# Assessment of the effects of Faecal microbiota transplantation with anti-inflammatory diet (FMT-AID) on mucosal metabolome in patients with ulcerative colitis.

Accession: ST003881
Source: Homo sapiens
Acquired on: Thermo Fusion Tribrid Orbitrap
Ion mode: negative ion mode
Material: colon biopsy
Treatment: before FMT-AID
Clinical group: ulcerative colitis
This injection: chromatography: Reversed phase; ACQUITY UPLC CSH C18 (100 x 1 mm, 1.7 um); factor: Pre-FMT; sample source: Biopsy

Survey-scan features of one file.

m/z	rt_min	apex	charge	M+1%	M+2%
404.0270	1.55	1.7e4	-	-	-
261.0731	1.55	1.5e4	-	-	-
248.0543	1.55	1.5e4	-	-	-
328.0587	1.55	1.4e4	-	-	-
231.9995	1.55	1.3e4	-	-	-
166.9750	1.55	1.2e4	-	-	-
313.0445	1.55	9.4e3	-	-	-
172.8679	1.55	8.2e3	-	-	-
217.0134	1.55	7.9e3	-	-	-
138.9333	1.58	7.9e4	-	-	-
197.8026	1.58	3.9e4	-	-	-
197.8382	1.58	3.0e4	-	-	-
91.0132	1.58	3.0e4	-	-	-
140.9303	1.58	2.7e4	-	-	-
238.0255	1.58	2.5e4	-	-	-
195.8412	1.58	2.5e4	-	-	-
199.7994	1.58	2.2e4	-	-	-
256.9966	1.58	2.0e4	-	-	-
226.9495	1.58	1.5e4	-	-	-
199.8359	1.58	1.5e4	-	-	-
200.9038	1.58	1.4e4	-	-	-
256.9602	1.58	1.3e4	-	-	-
204.9886	1.58	1.3e4	-	-	-
200.0047	1.58	1.0e4	-	-	-
179.0350	1.58	9.5e3	-	-	-
207.0684	1.58	7.8e3	-	-	-
382.0006	1.58	7.8e3	-	-	-
179.8421	1.61	2.2e4	-	-	-
195.8181	1.61	1.5e4	-	-	-
190.8752	1.61	1.3e4	-	-	-
358.0086	1.61	1.2e4	-	-	-
188.9076	1.61	1.2e4	-	-	-
200.9236	1.61	9.4e3	-	-	-
197.8132	1.64	3.2e4	-	-	-
195.8061	1.64	3.0e4	-	-	-
195.8155	1.64	2.8e4	-	-	-
146.8667	1.64	2.3e4	-	-	-
152.8837	1.64	1.9e4	-	-	-
189.8710	1.64	1.4e4	-	-	-
166.8349	1.64	1.2e4	-	-	-
